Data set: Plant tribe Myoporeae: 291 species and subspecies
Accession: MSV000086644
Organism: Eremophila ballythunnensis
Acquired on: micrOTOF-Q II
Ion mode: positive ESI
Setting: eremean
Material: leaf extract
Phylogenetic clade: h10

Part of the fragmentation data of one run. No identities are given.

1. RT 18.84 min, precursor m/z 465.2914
m/z (Th): 95.086, 107.084, 109.104, 111.044, 119.085, 133.101, 135.119, 145.100, 147.115, 159.117, 173.133, 187.144, 215.138, 233.153, 234.157, 245.149, 273.184, 299.196
int: 24, 27, 16, 14, 23, 38, 14, 21, 14, 16, 19, 17, 16, 100, 17, 14, 34, 22

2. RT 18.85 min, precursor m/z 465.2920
m/z (Th): 81.069, 93.071, 95.087, 107.085, 111.044, 119.083, 121.099, 133.102, 145.098, 147.118, 159.115, 177.089, 193.120, 233.151, 234.156, 245.150, 273.183, 299.198
int: 17, 12, 11, 15, 13, 26, 13, 25, 14, 22, 18, 14, 11, 100, 20, 10, 22, 16

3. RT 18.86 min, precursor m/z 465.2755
m/z (Th): 95.086, 105.070, 107.085, 109.100, 119.088, 133.100, 145.100, 147.118, 151.079, 159.112, 173.133, 187.109, 193.122, 215.143, 233.153, 234.160, 273.185, 299.204
int: 20, 11, 20, 12, 14, 16, 14, 14, 11, 10, 14, 10, 15, 11, 100, 18, 19, 17

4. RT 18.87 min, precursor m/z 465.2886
m/z (Th): 81.068, 95.085, 105.070, 107.086, 109.102, 119.085, 133.099, 151.075, 159.117, 173.129, 215.144, 233.153, 234.158, 245.153, 273.187, 299.195, 300.203, 465.292
int: 14, 19, 17, 18, 13, 21, 23, 12, 14, 18, 13, 100, 20, 13, 20, 17, 12, 16

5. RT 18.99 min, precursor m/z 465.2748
m/z (Th): 95.084, 107.086, 109.100, 111.044, 119.083, 121.104, 133.098, 135.115, 147.113, 159.114, 173.128, 187.147, 215.140, 233.152, 234.161, 273.190, 299.198, 419.290
int: 19, 16, 9, 12, 15, 10, 22, 8, 7, 12, 14, 13, 15, 100, 10, 9, 13, 8

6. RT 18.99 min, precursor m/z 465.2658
m/z (Th): 81.070, 95.085, 107.084, 109.098, 119.086, 121.098, 133.101, 135.116, 145.098, 147.114, 159.111, 173.130, 179.104, 215.148, 233.151, 234.156, 287.197, 299.204
int: 13, 27, 26, 12, 10, 9, 21, 11, 9, 13, 10, 11, 11, 17, 100, 18, 9, 13

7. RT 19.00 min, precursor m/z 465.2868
m/z (Th): 81.070, 93.066, 95.085, 105.071, 107.084, 109.102, 111.044, 119.084, 121.101, 133.101, 173.130, 179.104, 187.150, 215.146, 233.153, 234.151, 287.199, 299.200
int: 10, 9, 12, 10, 19, 8, 8, 8, 8, 17, 9, 9, 9, 18, 100, 19, 9, 16

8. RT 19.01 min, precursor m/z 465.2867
m/z (Th): 81.069, 93.068, 95.084, 107.085, 109.101, 121.100, 131.087, 133.099, 135.116, 145.104, 159.115, 187.150, 215.139, 233.154, 234.153, 287.193, 288.205, 299.199
int: 15, 10, 19, 13, 8, 10, 9, 24, 9, 11, 10, 9, 11, 100, 21, 17, 8, 15

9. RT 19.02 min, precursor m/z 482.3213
m/z (Th): 81.069, 93.071, 95.085, 105.070, 107.088, 109.100, 121.105, 133.098, 187.144, 205.130, 215.141, 233.151, 234.162, 273.184, 287.195, 288.212, 299.199, 465.297
int: 8, 11, 11, 7, 12, 7, 7, 11, 10, 7, 7, 100, 13, 7, 22, 9, 11, 14

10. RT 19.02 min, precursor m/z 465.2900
m/z (Th): 81.070, 93.068, 95.086, 105.070, 107.085, 109.100, 111.042, 133.100, 159.121, 173.133, 179.107, 187.148, 215.140, 217.116, 233.153, 234.155, 287.201, 299.204
int: 12, 17, 22, 16, 26, 16, 19, 30, 15, 13, 12, 12, 12, 12, 100, 26, 27, 21

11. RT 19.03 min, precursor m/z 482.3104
m/z (Th): 81.066, 93.069, 95.084, 111.042, 119.083, 125.056, 133.101, 205.124, 233.152, 234.161, 273.192, 287.200, 299.198, 363.249, 409.248, 419.291, 465.297, 466.320
int: 6, 8, 14, 10, 7, 7, 19, 6, 100, 19, 6, 18, 10, 8, 8, 7, 15, 8

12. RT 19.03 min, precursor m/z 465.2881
m/z (Th): 81.069, 93.070, 95.085, 107.085, 109.100, 119.085, 121.101, 133.102, 159.118, 187.109, 187.147, 199.108, 215.140, 233.154, 234.154, 273.185, 287.201, 299.197
int: 13, 11, 21, 11, 14, 11, 15, 22, 11, 12, 12, 10, 13, 100, 14, 13, 25, 17

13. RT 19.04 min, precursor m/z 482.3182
m/z (Th): 81.068, 93.069, 95.083, 107.084, 109.096, 133.100, 145.095, 179.109, 199.109, 213.126, 215.139, 233.152, 234.156, 287.198, 299.202, 363.221, 409.230, 465.291
int: 7, 8, 8, 8, 6, 16, 5, 12, 9, 6, 8, 100, 16, 21, 14, 6, 6, 9

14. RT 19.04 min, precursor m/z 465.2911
m/z (Th): 93.069, 95.086, 107.084, 109.100, 119.084, 133.099, 145.101, 147.118, 159.113, 173.129, 179.107, 185.134, 187.144, 215.146, 233.155, 234.156, 287.200, 299.208
int: 9, 10, 17, 13, 16, 31, 9, 9, 9, 19, 11, 9, 12, 14, 100, 21, 24, 15

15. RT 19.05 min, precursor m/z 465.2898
m/z (Th): 95.086, 107.082, 111.043, 119.086, 121.102, 133.102, 135.116, 145.101, 147.116, 179.107, 187.148, 215.140, 217.119, 233.153, 234.152, 287.197, 299.200, 419.284
int: 14, 11, 15, 13, 15, 21, 10, 10, 12, 11, 17, 18, 9, 100, 15, 22, 12, 10

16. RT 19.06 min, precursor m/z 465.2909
m/z (Th): 81.070, 95.086, 105.071, 107.085, 111.044, 119.085, 121.100, 125.059, 133.099, 135.116, 147.117, 187.145, 215.142, 233.152, 234.153, 273.182, 287.199, 299.198
int: 12, 11, 9, 17, 10, 10, 10, 10, 24, 9, 10, 10, 19, 100, 15, 10, 16, 15

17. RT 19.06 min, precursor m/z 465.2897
m/z (Th): 81.069, 93.070, 95.086, 105.068, 107.085, 121.100, 133.100, 147.117, 151.075, 159.113, 171.115, 187.149, 215.143, 217.122, 233.153, 234.155, 287.204, 299.201
int: 14, 11, 12, 9, 15, 12, 20, 11, 9, 11, 9, 9, 15, 9, 100, 14, 16, 12

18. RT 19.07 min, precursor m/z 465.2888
m/z (Th): 81.069, 93.069, 95.084, 107.085, 109.100, 111.043, 119.086, 121.101, 133.101, 145.101, 151.074, 159.115, 187.147, 215.140, 233.152, 234.156, 287.201, 299.199
int: 14, 9, 13, 13, 8, 9, 9, 9, 23, 11, 9, 9, 12, 12, 100, 14, 14, 16

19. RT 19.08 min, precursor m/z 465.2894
m/z (Th): 81.068, 95.084, 107.087, 109.101, 111.046, 119.085, 121.101, 133.101, 135.116, 145.098, 159.116, 173.135, 215.143, 233.152, 234.157, 273.183, 287.201, 299.197
int: 10, 13, 11, 11, 12, 10, 11, 17, 14, 11, 12, 10, 15, 100, 20, 13, 18, 16

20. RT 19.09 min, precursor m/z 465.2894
m/z (Th): 81.070, 93.070, 95.086, 107.086, 109.100, 111.043, 119.084, 133.102, 135.119, 147.114, 173.132, 185.135, 187.147, 215.140, 233.152, 234.159, 287.199, 299.202
int: 8, 8, 9, 9, 9, 8, 8, 13, 11, 8, 11, 7, 9, 12, 100, 16, 11, 11

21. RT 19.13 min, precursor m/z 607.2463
m/z (Th): 547.240, 579.253, 607.250
int: 5, 7, 100

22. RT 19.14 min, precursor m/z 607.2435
m/z (Th): 508.303
int: 100

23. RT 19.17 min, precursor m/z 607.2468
m/z (Th): 547.226, 549.318, 579.271, 607.248
int: 5, 3, 5, 100

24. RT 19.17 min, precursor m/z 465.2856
m/z (Th): 81.068, 95.085, 105.070, 107.084, 111.045, 119.085, 121.098, 133.100, 147.118, 159.116, 173.130, 187.147, 215.140, 233.153, 234.156, 245.152, 273.184, 299.198
int: 13, 20, 10, 18, 10, 14, 16, 27, 12, 13, 12, 13, 12, 100, 14, 11, 23, 20

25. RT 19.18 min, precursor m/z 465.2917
m/z (Th): 81.069, 95.085, 107.087, 109.099, 111.043, 119.084, 121.098, 133.102, 135.119, 147.116, 173.133, 187.145, 201.158, 215.144, 233.153, 234.154, 273.184, 299.199
int: 11, 16, 20, 13, 13, 16, 12, 21, 9, 13, 15, 9, 9, 11, 100, 20, 24, 11

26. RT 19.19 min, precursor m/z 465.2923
m/z (Th): 93.070, 95.086, 105.072, 107.085, 111.044, 119.086, 121.102, 133.101, 145.100, 147.115, 159.119, 173.129, 215.146, 233.154, 234.156, 245.155, 273.185, 299.196
int: 8, 8, 9, 12, 12, 14, 10, 22, 10, 11, 8, 9, 8, 100, 16, 10, 21, 24

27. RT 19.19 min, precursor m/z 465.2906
m/z (Th): 81.067, 93.069, 95.087, 107.085, 109.101, 111.042, 119.085, 121.101, 133.101, 145.102, 147.114, 159.116, 173.132, 215.142, 233.152, 234.154, 273.182, 299.201
int: 12, 12, 18, 19, 12, 15, 24, 14, 24, 9, 16, 15, 12, 16, 100, 18, 25, 26

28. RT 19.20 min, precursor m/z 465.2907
m/z (Th): 81.069, 93.069, 95.084, 107.085, 119.085, 121.101, 133.100, 145.099, 147.115, 151.075, 159.115, 173.130, 215.142, 233.152, 234.155, 245.154, 273.183, 299.197
int: 10, 11, 21, 21, 20, 9, 19, 10, 12, 10, 10, 12, 16, 100, 20, 10, 23, 27

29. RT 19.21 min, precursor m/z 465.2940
m/z (Th): 95.084, 105.069, 107.084, 109.098, 119.087, 121.100, 133.100, 147.117, 151.074, 159.115, 173.135, 187.149, 193.122, 215.139, 233.153, 234.154, 273.184, 299.201
int: 13, 11, 23, 11, 16, 13, 28, 21, 11, 10, 15, 9, 14, 14, 100, 12, 32, 18

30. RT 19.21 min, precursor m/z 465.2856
m/z (Th): 81.071, 95.085, 105.070, 107.085, 109.099, 111.043, 119.085, 121.098, 133.101, 147.116, 159.118, 173.132, 193.119, 215.149, 233.151, 234.157, 273.184, 299.198
int: 9, 23, 10, 24, 15, 15, 21, 14, 26, 14, 10, 10, 10, 8, 100, 17, 32, 26

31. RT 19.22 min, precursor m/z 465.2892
m/z (Th): 81.069, 95.086, 105.070, 107.086, 109.102, 119.086, 121.101, 133.102, 147.116, 173.131, 187.145, 193.121, 215.142, 233.154, 234.157, 273.183, 287.198, 299.197
int: 27, 17, 18, 24, 17, 20, 21, 24, 16, 22, 13, 12, 20, 100, 14, 40, 13, 42

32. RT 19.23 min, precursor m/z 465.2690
m/z (Th): 81.069, 93.071, 107.084, 111.043, 119.085, 121.100, 133.101, 147.113, 159.115, 173.139, 187.143, 215.140, 233.153, 234.153, 245.153, 273.182, 287.199, 299.196
int: 15, 14, 23, 17, 20, 12, 26, 12, 13, 12, 13, 13, 100, 16, 12, 32, 13, 29

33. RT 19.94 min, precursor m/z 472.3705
m/z (Th): 105.078, 109.101, 125.059, 133.096, 135.113, 147.122, 149.139, 201.161, 203.180, 215.139, 231.114, 233.152, 234.152, 257.153, 299.195, 381.274, 437.345, 438.345
int: 7, 6, 7, 6, 8, 12, 6, 6, 6, 7, 6, 100, 15, 9, 8, 5, 7, 6

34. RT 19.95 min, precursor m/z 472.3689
m/z (Th): 95.096, 105.069, 107.087, 111.043, 119.086, 133.102, 147.115, 153.109, 163.142, 177.166, 187.147, 203.181, 215.153, 233.152, 234.155, 257.150, 299.199, 437.337
int: 9, 9, 7, 6, 11, 9, 6, 6, 6, 10, 7, 9, 12, 100, 22, 12, 11, 10

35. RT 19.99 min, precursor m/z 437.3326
m/z (Th): 83.084, 95.085, 105.070, 107.084, 109.102, 111.044, 119.085, 147.116, 153.091, 157.101, 161.133, 165.091, 211.146, 233.152, 239.141, 257.154, 258.156, 299.194
int: 13, 30, 42, 13, 25, 23, 100, 26, 16, 14, 20, 28, 29, 30, 15, 94, 21, 21

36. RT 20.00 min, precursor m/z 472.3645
m/z (Th): 95.085, 105.067, 109.102, 111.045, 119.085, 147.116, 149.136, 161.131, 165.086, 173.128, 215.140, 233.153, 234.159, 257.150, 259.159, 299.205, 381.280, 437.329
int: 6, 6, 7, 6, 12, 6, 7, 6, 11, 6, 7, 100, 9, 37, 7, 8, 9, 11

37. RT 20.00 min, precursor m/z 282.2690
m/z (Th): 67.055, 69.070, 71.085, 81.070, 83.085, 85.101, 86.062, 93.070, 95.085, 97.064, 97.101, 100.076, 107.085, 111.117, 114.092, 121.099, 135.119, 149.134
int: 16, 100, 30, 47, 74, 27, 16, 24, 30, 22, 74, 40, 35, 23, 27, 26, 19, 15

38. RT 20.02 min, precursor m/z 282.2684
m/z (Th): 67.054, 69.069, 71.086, 81.069, 83.085, 85.100, 86.060, 93.068, 95.084, 97.064, 97.101, 100.076, 107.088, 109.101, 111.081, 111.116, 114.091, 121.102
int: 17, 100, 30, 51, 95, 22, 19, 27, 37, 17, 61, 38, 15, 17, 32, 36, 28, 19

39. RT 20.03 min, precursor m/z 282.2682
m/z (Th): 67.053, 69.070, 71.084, 81.069, 83.085, 86.058, 93.071, 95.085, 97.064, 97.101, 100.076, 107.085, 109.101, 111.080, 114.092, 121.100, 125.096, 135.117
int: 26, 99, 37, 37, 100, 20, 22, 47, 23, 82, 29, 19, 20, 20, 23, 29, 18, 15

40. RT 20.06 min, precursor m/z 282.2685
m/z (Th): 69.069, 71.085, 79.054, 81.071, 83.086, 86.059, 93.069, 95.083, 97.064, 97.101, 100.077, 107.085, 111.081, 111.118, 114.091, 121.098, 135.117, 149.132
int: 100, 38, 17, 38, 93, 32, 29, 32, 29, 75, 41, 17, 18, 19, 20, 17, 21, 15

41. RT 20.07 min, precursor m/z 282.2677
m/z (Th): 69.070, 71.085, 81.070, 83.084, 85.101, 86.060, 93.069, 95.085, 97.064, 97.101, 100.075, 107.085, 109.098, 111.079, 111.118, 114.091, 121.101, 135.116
int: 77, 30, 33, 100, 18, 23, 17, 22, 32, 64, 43, 21, 18, 26, 21, 24, 18, 22

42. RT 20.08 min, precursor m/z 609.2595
m/z (Th): 577.244, 591.221, 607.268
int: 82, 100, 88

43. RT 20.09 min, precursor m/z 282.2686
m/z (Th): 67.053, 69.070, 71.085, 72.079, 81.069, 83.085, 86.059, 93.070, 95.085, 97.065, 97.101, 100.076, 107.087, 111.081, 111.115, 114.089, 128.107, 135.117
int: 22, 100, 36, 15, 27, 100, 33, 21, 60, 33, 84, 32, 12, 19, 15, 33, 14, 15

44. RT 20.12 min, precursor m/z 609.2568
m/z (Th): 591.232, 591.283, 592.234, 592.301, 607.249, 607.355
int: 76, 100, 89, 52, 78, 49

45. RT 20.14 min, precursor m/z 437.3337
m/z (Th): 81.071, 95.088, 105.070, 109.102, 111.044, 119.085, 123.117, 133.104, 147.115, 149.131, 161.130, 165.090, 211.148, 233.156, 239.147, 257.152, 258.157, 437.338
int: 13, 16, 29, 15, 9, 68, 14, 11, 20, 8, 9, 25, 16, 26, 12, 100, 11, 8

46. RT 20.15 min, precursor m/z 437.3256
m/z (Th): 83.085, 93.069, 95.086, 105.069, 109.102, 111.044, 119.086, 135.114, 147.118, 161.132, 165.091, 197.131, 211.146, 233.152, 239.146, 257.152, 258.157, 299.206
int: 10, 7, 12, 36, 10, 25, 70, 8, 14, 13, 25, 8, 14, 18, 7, 100, 16, 9

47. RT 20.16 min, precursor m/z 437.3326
m/z (Th): 95.085, 105.071, 109.100, 111.046, 119.086, 121.099, 133.100, 147.117, 161.129, 165.090, 203.182, 211.148, 215.144, 233.151, 239.147, 257.152, 258.158, 299.199
int: 17, 40, 17, 20, 75, 8, 12, 22, 12, 33, 7, 22, 8, 16, 10, 100, 13, 11

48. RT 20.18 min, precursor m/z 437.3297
m/z (Th): 81.069, 95.084, 105.069, 109.100, 111.044, 119.086, 120.089, 121.098, 133.102, 147.117, 161.131, 165.089, 211.150, 233.154, 239.139, 257.153, 258.154, 299.206
int: 11, 13, 36, 21, 17, 64, 11, 10, 9, 15, 18, 29, 13, 20, 13, 100, 15, 12

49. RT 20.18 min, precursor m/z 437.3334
m/z (Th): 95.085, 105.069, 109.101, 111.044, 119.085, 121.099, 147.115, 159.113, 161.129, 165.091, 197.129, 203.178, 211.145, 233.154, 239.141, 257.153, 258.158, 299.198
int: 20, 37, 21, 18, 79, 9, 15, 9, 9, 26, 11, 11, 18, 18, 18, 100, 13, 10

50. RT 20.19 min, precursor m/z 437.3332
m/z (Th): 81.067, 105.070, 109.100, 111.046, 119.084, 120.089, 133.100, 147.118, 149.128, 161.133, 165.091, 187.142, 211.147, 233.155, 239.140, 257.154, 258.154, 258.233
int: 10, 37, 27, 23, 88, 10, 10, 19, 11, 12, 34, 8, 21, 21, 16, 100, 19, 9

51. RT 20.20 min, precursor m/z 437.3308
m/z (Th): 93.067, 105.069, 109.100, 111.044, 119.085, 123.115, 133.101, 135.118, 137.133, 147.115, 165.091, 197.127, 211.147, 215.138, 233.154, 239.144, 257.154, 258.158
int: 9, 47, 17, 22, 75, 9, 13, 10, 9, 20, 41, 10, 17, 11, 30, 12, 100, 21

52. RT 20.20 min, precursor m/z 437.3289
m/z (Th): 95.084, 105.070, 109.102, 111.045, 119.085, 121.101, 133.100, 147.076, 147.114, 161.128, 165.090, 211.149, 233.154, 239.141, 257.152, 258.156, 299.200, 437.331
int: 23, 48, 16, 21, 76, 13, 12, 9, 15, 10, 28, 17, 27, 12, 100, 12, 12, 9

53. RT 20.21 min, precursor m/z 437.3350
m/z (Th): 95.086, 105.070, 109.101, 111.045, 119.085, 120.089, 123.116, 133.100, 147.080, 147.116, 165.090, 197.130, 211.145, 233.154, 239.137, 257.152, 258.156, 299.198
int: 15, 45, 19, 20, 88, 13, 11, 13, 13, 19, 29, 10, 17, 31, 12, 100, 20, 10

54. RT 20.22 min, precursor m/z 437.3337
m/z (Th): 95.087, 105.069, 107.086, 109.101, 111.043, 119.085, 120.091, 135.122, 147.077, 147.119, 161.132, 165.090, 211.150, 233.157, 239.143, 257.152, 258.160, 299.197
int: 10, 47, 8, 16, 17, 59, 9, 10, 8, 20, 15, 27, 15, 24, 17, 100, 14, 9

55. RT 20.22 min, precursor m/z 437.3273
m/z (Th): 81.068, 95.086, 105.070, 109.100, 111.044, 119.085, 120.090, 133.101, 147.081, 147.117, 161.135, 165.093, 211.146, 233.152, 257.153, 258.156, 258.230, 299.203
int: 9, 18, 47, 24, 26, 87, 10, 12, 18, 25, 11, 27, 18, 31, 100, 26, 10, 11

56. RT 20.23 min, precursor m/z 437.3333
m/z (Th): 81.070, 93.068, 95.086, 105.070, 109.102, 111.043, 119.084, 120.086, 135.112, 147.116, 165.094, 211.144, 233.152, 234.158, 239.141, 257.152, 258.151, 299.199
int: 12, 10, 17, 44, 25, 25, 69, 11, 10, 19, 23, 19, 33, 12, 10, 100, 19, 11

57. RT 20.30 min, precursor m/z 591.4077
m/z (Th): 411.359, 412.358, 413.365, 429.371, 430.371
int: 100, 34, 13, 9, 4

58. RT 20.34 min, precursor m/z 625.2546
m/z (Th): 538.259, 565.240, 581.230
int: 100, 39, 31

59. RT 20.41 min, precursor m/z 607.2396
m/z (Th): 520.347, 547.240
int: 89, 100

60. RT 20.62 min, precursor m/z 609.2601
m/z (Th): 485.228, 531.223, 559.218, 591.252, 592.279, 607.250, 609.268
int: 4, 4, 8, 12, 6, 4, 100

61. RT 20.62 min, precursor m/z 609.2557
m/z (Th): 591.253, 592.266
int: 100, 33

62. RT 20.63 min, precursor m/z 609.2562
m/z (Th): 531.234, 559.270, 591.263, 592.240, 592.284
int: 17, 18, 100, 23, 35

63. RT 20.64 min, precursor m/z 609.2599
m/z (Th): 139.082, 531.218, 559.225, 560.221, 591.255, 592.262, 596.954
int: 18, 21, 18, 15, 100, 56, 18

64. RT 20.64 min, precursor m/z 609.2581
m/z (Th): 311.162, 503.234, 531.224, 550.237, 559.219, 591.259, 592.253, 593.281, 609.267
int: 1, 1, 2, 1, 2, 13, 7, 1, 100

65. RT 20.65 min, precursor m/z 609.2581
m/z (Th): 531.237, 559.178, 559.231, 587.194, 591.254, 592.263, 593.259
int: 15, 6, 12, 6, 100, 41, 10

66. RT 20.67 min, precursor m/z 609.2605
m/z (Th): 275.153, 334.724, 451.325, 515.239, 531.242, 532.247, 540.122, 549.232, 559.239, 591.259, 592.268, 592.431, 592.583, 593.254, 607.286, 609.269
int: 1, 1, 1, 1, 2, 1, 1, 1, 1, 12, 5, 1, 1, 1, 1, 100

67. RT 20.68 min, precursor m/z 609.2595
m/z (Th): 531.240, 549.223, 550.253, 551.237, 559.225, 577.276, 591.261, 592.258, 593.269, 609.268
int: 2, 1, 1, 1, 1, 1, 14, 5, 1, 100

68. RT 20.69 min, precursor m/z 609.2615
m/z (Th): 531.242, 549.248, 559.238, 560.292, 577.222, 577.365, 591.259, 592.265, 609.269
int: 1, 1, 2, 1, 1, 1, 14, 5, 100

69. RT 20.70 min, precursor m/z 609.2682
m/z (Th): 531.236, 532.269, 550.250, 559.231, 577.209, 591.257, 592.196, 592.254, 593.284, 596.810, 609.267
int: 4, 1, 1, 1, 1, 14, 2, 7, 1, 1, 100

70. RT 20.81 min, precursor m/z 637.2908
m/z (Th): 313.278, 353.932, 363.703, 393.103, 525.183, 526.265, 581.240, 581.406, 582.249, 583.254
int: 7, 7, 7, 8, 11, 7, 100, 10, 30, 7

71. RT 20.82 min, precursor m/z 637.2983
m/z (Th): 393.088, 393.149, 470.075, 525.172, 581.241, 582.238, 583.233, 583.303, 637.303
int: 5, 5, 4, 10, 70, 22, 8, 6, 100

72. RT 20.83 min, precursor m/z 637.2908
m/z (Th): 337.015, 393.070, 449.139, 525.178, 526.199, 560.500, 581.242, 582.243, 582.388, 583.249
int: 7, 10, 5, 22, 5, 5, 100, 29, 7, 9

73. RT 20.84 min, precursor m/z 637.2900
m/z (Th): 393.080, 449.155, 525.185, 581.237, 582.236, 583.247, 583.339
int: 9, 7, 13, 100, 49, 7, 9

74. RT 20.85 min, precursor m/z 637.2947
m/z (Th): 205.120, 363.178, 393.077, 525.177, 581.242, 582.250, 583.240, 637.300
int: 5, 4, 5, 12, 80, 33, 4, 100
